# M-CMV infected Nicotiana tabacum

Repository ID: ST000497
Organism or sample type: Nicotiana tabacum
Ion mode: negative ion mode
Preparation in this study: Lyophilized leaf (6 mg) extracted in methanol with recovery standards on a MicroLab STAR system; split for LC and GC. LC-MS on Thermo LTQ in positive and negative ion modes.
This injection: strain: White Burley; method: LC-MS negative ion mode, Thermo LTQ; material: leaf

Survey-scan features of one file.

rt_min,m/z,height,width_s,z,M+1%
1.45,382.3,1.5e3,2,-,-
1.45,280.3,1.1e3,3,-,-
1.46,460.2,1.8e3,3,-,-
1.46,140.0,1.6e3,3,-,-
1.46,210.1,1.6e3,2,-,-
1.46,271.2,1.2e3,2,-,-
1.46,405.2,9.7e2,2,-,-
1.46,665.1,9.0e2,3,1,46
1.46,459.4,7.3e2,4,-,-
1.46,285.2,5.2e3,2,-,-
1.47,343.1,2.2e3,3,1,37
1.47,235.0,1.1e3,8,-,-
1.47,240.2,8.4e2,5,-,-
1.48,178.3,3.1e3,6,-,-
1.48,433.2,1.9e3,2,1,31
1.48,86.2,1.8e3,44,-,-
1.48,301.2,1.0e3,3,-,-
1.49,176.0,1.4e3,4,-,-
1.49,206.2,1.3e3,4,-,-
1.49,303.3,8.2e2,5,-,-
1.49,317.4,7.6e2,3,-,-
1.50,353.0,3.9e3,2,1,25
1.50,576.5,1.1e3,3,-,-
1.50,352.3,7.1e2,4,-,-
1.50,500.2,1.2e3,2,-,-
1.50,232.1,9.5e2,4,-,-
1.50,634.4,8.2e2,1,-,-
1.51,293.0,3.5e3,1,-,-
1.51,335.2,3.3e3,1,1,21
1.51,279.1,2.4e3,3,-,-
1.51,242.4,1.8e3,3,-,-
1.51,307.2,1.1e3,2,-,-
1.51,280.1,1.1e3,3,-,-
1.52,245.0,2.9e3,2,1,28
1.52,444.3,7.6e2,4,-,-
1.53,228.1,2.0e3,2,-,-
1.53,309.2,1.2e3,2,-,-
1.53,890.5,7.5e2,2,-,-
1.54,515.3,5.2e3,3,1,23
1.54,267.1,2.7e3,2,-,-
1.54,367.2,1.7e3,2,-,-
1.54,132.1,4.4e3,14,-,-
1.54,278.7,9.5e2,4,-,-
1.54,357.3,7.0e2,5,-,-
1.55,250.3,3.4e3,3,-,-
1.55,343.1,2.0e3,3,-,-
1.55,503.2,1.1e3,1,-,-
1.55,378.2,8.0e2,4,-,-
1.55,349.1,7.1e2,4,-,-
1.55,321.0,7.1e2,2,-,-
1.56,257.2,2.8e3,3,1,24
1.56,221.1,1.1e3,11,-,-
1.56,508.2,1.1e3,1,1,26
1.56,156.1,8.5e2,15,-,-
1.56,340.1,7.0e2,6,-,-
1.57,382.3,1.7e3,2,1,38
1.57,447.1,1.1e3,2,-,-
1.57,359.2,1.1e3,2,-,-
1.57,160.1,1.0e3,13,-,-
1.57,330.2,8.1e2,7,-,-
1.57,548.4,8.0e2,2,-,-
1.57,579.2,7.3e2,2,-,-
1.58,419.2,2.6e3,2,-,-
1.58,747.3,1.6e3,1,-,-
1.58,469.1,1.2e3,2,1,36
1.58,223.9,1.1e3,3,-,-
1.58,484.8,8.6e2,3,-,-
1.59,138.0,6.3e3,2,-,-
1.59,295.1,1.6e3,5,-,-
1.59,431.0,1.3e3,3,1,41
1.59,236.2,1.2e3,1,-,-
1.59,358.2,1.1e3,3,-,-
1.59,416.9,1.1e3,4,-,-
1.59,316.8,9.5e2,3,-,-
1.59,972.1,7.7e2,3,-,-
1.60,180.0,6.1e3,2,-,-
1.60,355.0,5.9e3,2,-,-
1.60,172.0,2.9e3,2,-,-
1.60,305.1,2.0e3,4,-,-
1.60,268.2,1.8e3,2,-,-
1.60,490.0,1.0e3,3,-,-
1.60,433.2,9.8e2,3,-,-
1.60,314.1,7.2e2,6,-,-
1.61,167.1,4.8e3,2,-,-
1.61,206.1,2.8e3,4,-,-
1.61,313.2,8.2e2,5,-,-
1.62,377.2,1.3e3,3,-,-
1.62,438.3,7.6e2,3,-,-
1.62,437.1,7.2e2,4,-,-
1.63,175.0,2.1e3,3,-,-
1.63,217.1,1.9e3,2,-,-
1.63,380.3,1.6e3,3,1,27
1.63,549.1,1.5e3,2,1,43
1.63,421.2,1.4e3,2,1,31
1.63,335.2,1.1e3,4,-,-
1.63,290.2,1.0e3,3,-,-
1.63,400.3,1.0e3,3,-,-
1.63,373.1,2.6e3,2,-,-
1.63,402.4,9.7e2,4,-,-
1.64,282.2,3.3e3,2,-,-
1.64,666.4,2.4e3,3,1,33
1.64,325.2,1.3e3,2,-,-
1.64,196.2,1.1e3,5,-,-
1.64,316.2,7.7e2,14,-,-
1.64,379.2,7.7e2,8,-,-
1.65,308.3,9.4e2,3,-,-
1.65,337.1,7.7e2,3,-,-
1.66,291.2,1.3e3,2,-,-
1.66,110.1,1.2e3,6,-,-
1.67,254.5,4.2e3,11,-,-
1.67,416.2,1.3e3,2,-,-
1.67,418.7,1.1e3,2,-,-
1.68,231.1,2.7e3,2,-,-
1.68,420.2,1.9e3,4,-,-
1.68,356.2,1.2e3,6,-,-
1.68,424.3,1.0e3,3,-,-
1.68,278.4,7.5e2,13,-,-
1.68,473.3,3.9e3,2,1,25
1.68,266.1,1.8e3,2,-,-
1.68,317.3,1.3e3,6,-,-
1.68,486.2,8.1e2,4,-,-
1.69,369.2,5.1e3,4,1,28
1.69,309.1,4.5e3,2,1,21
1.69,352.9,3.8e3,2,1,30
1.69,236.7,3.6e3,34,-,-
1.69,417.3,1.9e3,2,-,-
1.69,154.0,1.8e3,3,-,-
1.69,352.2,1.8e3,4,-,-
1.69,505.4,1.4e3,2,1,31
1.69,267.1,1.1e3,6,-,-
1.69,743.6,8.1e2,3,-,-
1.69,391.2,7.6e2,6,-,-
1.69,82.3,7.4e2,4,-,-
1.70,304.2,2.0e3,2,-,-
1.70,297.2,1.8e3,3,-,-
1.70,345.0,1.0e3,2,-,-
1.70,341.1,8.9e2,3,-,-
1.71,251.2,3.1e3,1,-,-
1.71,384.2,2.9e3,2,-,-
1.71,244.2,2.4e3,3,-,-
1.71,361.2,1.8e3,1,1,34
1.71,571.3,1.7e3,2,-,-
1.71,315.2,9.8e2,3,-,-
1.72,373.2,2.8e3,2,-,-
1.72,529.4,2.8e3,2,1,31
1.72,367.3,1.3e3,4,-,-
1.72,279.2,1.3e3,7,-,-
1.72,433.2,1.1e3,2,-,-
1.72,328.1,4.2e3,1,-,-
1.72,393.1,2.3e3,3,1,23
1.72,329.3,1.8e3,2,-,-
1.72,307.2,1.6e3,2,-,-
1.72,272.2,1.2e3,2,-,-
1.72,327.4,1.2e3,2,-,-
1.73,351.1,1.7e3,2,-,-
1.73,288.9,1.1e3,4,-,-
1.73,354.4,7.4e2,4,-,-
1.74,355.0,5.5e3,2,-,-
1.74,301.1,3.1e3,2,-,-
1.74,666.3,2.4e3,3,1,45
1.74,261.0,1.1e3,4,-,-
1.74,358.3,7.3e2,3,-,-
1.75,217.2,5.0e3,2,-,-
1.75,464.3,2.9e3,3,1,31
1.75,429.3,1.9e3,2,-,-
1.75,246.1,1.3e3,2,-,-
1.75,402.3,9.9e2,4,-,-
1.75,359.2,9.4e2,6,-,-
1.75,515.4,9.2e2,4,1,42
1.75,333.3,8.8e2,2,-,-
1.75,317.7,8.8e2,3,-,-
1.75,375.2,7.7e2,7,-,-
1.75,657.0,7.4e2,3,-,-
1.76,403.2,1.5e3,2,-,-
1.76,288.3,9.5e2,1,-,-
1.76,425.4,7.5e2,4,-,-
1.76,404.3,7.2e2,4,-,-
1.76,577.3,7.1e2,2,1,47
1.76,372.2,5.6e3,2,-,-
1.76,187.1,5.1e3,2,-,-
1.76,178.2,4.5e3,2,-,-
1.76,230.8,4.1e3,2,-,-
1.76,257.2,2.6e3,3,-,-
1.76,339.2,1.6e3,2,-,-
1.76,560.4,1.1e3,2,1,41
1.76,435.3,7.0e2,2,-,-
1.77,230.1,1.4e3,3,-,-
1.77,337.2,1.2e3,2,-,-
1.77,401.3,8.4e2,3,-,-
1.78,447.3,2.5e3,3,1,32
1.78,279.1,1.5e3,13,-,-
1.78,239.1,1.4e3,2,-,-
1.78,379.2,9.9e2,3,-,-
1.79,431.3,3.1e3,2,1,36
1.79,263.1,2.7e3,3,1,30
1.79,233.1,1.8e3,2,-,-
1.79,293.1,1.5e3,3,-,-
1.79,369.2,1.3e3,3,-,-
1.80,262.1,1.6e3,3,-,-
1.80,335.1,1.1e3,4,-,-
